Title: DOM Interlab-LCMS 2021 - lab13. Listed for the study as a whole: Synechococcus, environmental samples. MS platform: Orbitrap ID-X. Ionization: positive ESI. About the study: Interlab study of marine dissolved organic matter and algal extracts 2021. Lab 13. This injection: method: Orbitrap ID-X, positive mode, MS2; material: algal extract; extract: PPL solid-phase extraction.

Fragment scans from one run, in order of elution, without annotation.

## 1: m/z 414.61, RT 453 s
strong (>30%): 147.25 352.50 414.61
medium (5-30%): 103.18 183.28 257.38 285.41 303.43 369.55 379.54 380.53 397.57 397.67 414.64
weak (<5%): 146.85 173.54 173.55 353.51

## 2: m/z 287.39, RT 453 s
strong (>30%): 114.24 115.25 172.30 173.31 287.39
medium (5-30%): 109.21 154.28 155.28 173.54 270.42 287.53
weak (<5%): 69.14 96.87 117.16 119.20 241.34 251.46 287.46

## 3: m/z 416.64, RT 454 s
strong (>30%): 99.14 265.41 381.57
medium (5-30%): 71.16 86.18 101.16 129.18 138.08 147.93 173.54 173.55 205.33 219.35 229.35 247.38 255.45 266.41 416.62

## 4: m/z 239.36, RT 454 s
strong (>30%): 85.11 95.18 97.16 107.19 125.22 137.23 179.28 221.34 239.36
medium (5-30%): 83.13 121.18 139.21 153.24 161.26 163.24 197.31 203.31
weak (<5%): 123.17

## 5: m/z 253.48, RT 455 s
strong (>30%): 151.27 235.45 253.48
medium (5-30%): 198.28
weak (<5%): 85.04 93.16 95.15 108.18 126.14 134.23 152.28 165.30 173.54 179.33 221.42 236.45 253.39 253.44

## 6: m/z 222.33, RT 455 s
strong (>30%): 222.33 222.41
medium (5-30%): 58.12 91.14 112.08 118.16 119.17 135.18 140.10 158.13 163.20 178.30 204.38 222.37
weak (<5%): 59.13 107.16 165.28 194.35

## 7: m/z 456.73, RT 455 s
strong (>30%): 103.18 173.25
medium (5-30%): 73.81 77.02 109.23 110.97 143.12 145.96 149.22 173.55 209.35 249.42 303.43 325.55 362.50 411.64 422.64 456.73

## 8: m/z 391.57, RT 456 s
strong (>30%): 149.17 257.38 373.55 391.57 391.65
medium (5-30%): 71.16 81.11 123.18 167.20 173.54 242.34 258.39 374.55 391.60
weak (<5%): 69.10 80.13 99.14 241.37

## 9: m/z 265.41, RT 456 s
strong (>30%): 191.26 247.38 265.41 265.46
medium (5-30%): 85.15 93.16 99.14 119.20 135.21 159.27 173.54 187.30 205.33 207.31 229.35 265.49
weak (<5%): 85.11 243.07

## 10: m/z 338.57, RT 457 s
strong (>30%): 306.51
medium (5-30%): 288.48 307.51 338.57
weak (<5%): 70.13 80.00 137.23 173.54 173.55 192.33 206.32 275.33 289.49 303.46 320.54 338.52 338.60

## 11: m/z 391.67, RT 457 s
strong (>30%): 149.17 257.38 391.57
medium (5-30%): 71.16 80.13 81.11 123.18 150.18 167.20 242.34 258.39 373.55 374.55 391.60 391.65
weak (<5%): 99.14 173.54 241.37

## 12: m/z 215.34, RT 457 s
strong (>30%): 69.14 97.16 101.20 129.22 155.26
medium (5-30%): 71.12 95.18 109.17 113.21 123.20 137.23 197.31
weak (<5%): 109.21 157.24 165.25 215.34

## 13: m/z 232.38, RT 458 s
strong (>30%): 97.16 129.22 155.26 197.31 215.34
medium (5-30%): 69.14 95.18 101.20 106.07 113.21 137.23 140.22 150.10 157.24 232.40 232.44
weak (<5%): 71.12 123.20

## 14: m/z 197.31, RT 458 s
strong (>30%): 95.18 109.17 119.20 123.20 137.23
medium (5-30%): 67.12 73.01 109.21 114.08 116.08 121.22 132.10 155.14 155.26 165.25 173.54 179.28 197.31

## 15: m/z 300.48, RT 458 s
strong (>30%): 99.14 265.41
medium (5-30%): 93.16 109.21 121.22 167.27 181.27 183.28 205.33 219.35 223.35 247.38 283.43 300.49 300.53 300.55
weak (<5%): 92.09

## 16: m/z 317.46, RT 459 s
strong (>30%): 317.46
medium (5-30%): 97.16 173.54 247.35 257.38 289.44 299.44 317.50 317.54
weak (<5%): 65.91 96.11 99.27 109.21 126.74 146.84 173.55 236.06 300.53

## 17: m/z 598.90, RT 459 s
strong (>30%): 213.32 227.35 231.35 245.38 401.61
medium (5-30%): 125.22 157.24 173.54 175.27 189.30 214.33 228.36 232.36 246.39 383.59 402.62
weak (<5%): 79.89 527.62

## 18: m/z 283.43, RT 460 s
strong (>30%): 109.21 205.33 237.38 265.41 283.43
medium (5-30%): 71.12 95.18 99.14 127.24 137.23 197.29 247.38 265.49 283.41 283.52 283.54

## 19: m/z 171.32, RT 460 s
strong (>30%): 72.12 89.16 171.32
medium (5-30%): 55.11 83.17 108.06 130.22 130.29
weak (<5%): 70.13 72.00 84.36 92.01 93.16 96.30 101.69 116.24 131.10 149.12

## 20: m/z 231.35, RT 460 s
strong (>30%): 139.21 167.24
medium (5-30%): 55.07 83.17 93.16 106.07 111.19 121.18 150.10 153.24 173.54 173.55 231.41
weak (<5%): 79.13 97.16 171.27 199.29 231.35

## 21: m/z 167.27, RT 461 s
strong (>30%): 107.19 125.22 167.27
medium (5-30%): 55.07 79.13 81.15 85.04 93.16 109.17 111.19 121.22 139.21 149.24 167.24
weak (<5%): 55.11 83.17 91.14 103.07

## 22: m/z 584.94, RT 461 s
strong (>30%): 229.37 245.38 269.44 351.60 387.62
medium (5-30%): 125.22 146.86 177.30 217.36 227.35 230.37 270.45 277.49 352.61 369.63 370.63 388.63
weak (<5%): 146.85

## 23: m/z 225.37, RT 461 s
strong (>30%): 123.20 167.27
medium (5-30%): 71.12 93.16 95.18 99.14 107.19 118.10 121.22 123.24 125.22 137.23 141.14 147.26 149.24 189.31 225.35 225.42

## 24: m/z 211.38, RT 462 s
strong (>30%): 71.12 105.17 107.19 135.25 175.32 193.35
medium (5-30%): 79.13 81.15 93.16 95.18 115.09 119.20 123.24 125.22 129.08 133.23 173.54 211.38

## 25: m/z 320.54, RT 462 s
strong (>30%): 279.37 302.51 320.54
medium (5-30%): 136.25 146.24 162.25 173.54 173.55 219.27 242.43 270.45 280.37 288.48 302.48 303.46 303.52 320.50
weak (<5%): 164.84

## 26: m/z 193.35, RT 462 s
strong (>30%): 105.17 107.19 175.32 193.35 193.37
medium (5-30%): 59.11 79.13 81.15 91.14 95.18 108.07 109.17 119.20 128.15 133.23 135.25 147.26 193.31

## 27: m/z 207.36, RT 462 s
strong (>30%): 57.13 85.04 89.15 107.19 123.20 137.23 147.26 149.24
medium (5-30%): 71.12 95.18 103.07 123.24 126.11 144.14 173.54 189.31 207.34 207.40

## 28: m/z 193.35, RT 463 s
strong (>30%): 135.18
medium (5-30%): 58.12 71.01 71.03 93.16 107.16 112.08 112.10 130.15 149.21 173.55 176.24 176.28
weak (<5%): 79.13 89.04 146.84 146.85 173.54

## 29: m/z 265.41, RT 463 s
strong (>30%): 97.12 107.19 163.24 187.30 265.41
medium (5-30%): 83.13 95.18 109.21 111.15 121.15 125.22 149.24 157.21 159.27 205.33 219.36 223.35 247.38

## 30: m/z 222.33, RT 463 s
strong (>30%): 58.12 119.17 178.30 204.38 222.33 222.41
medium (5-30%): 59.13 91.14 112.08 118.16 130.11 135.18 140.10 163.20 164.27 176.32 194.35 222.37
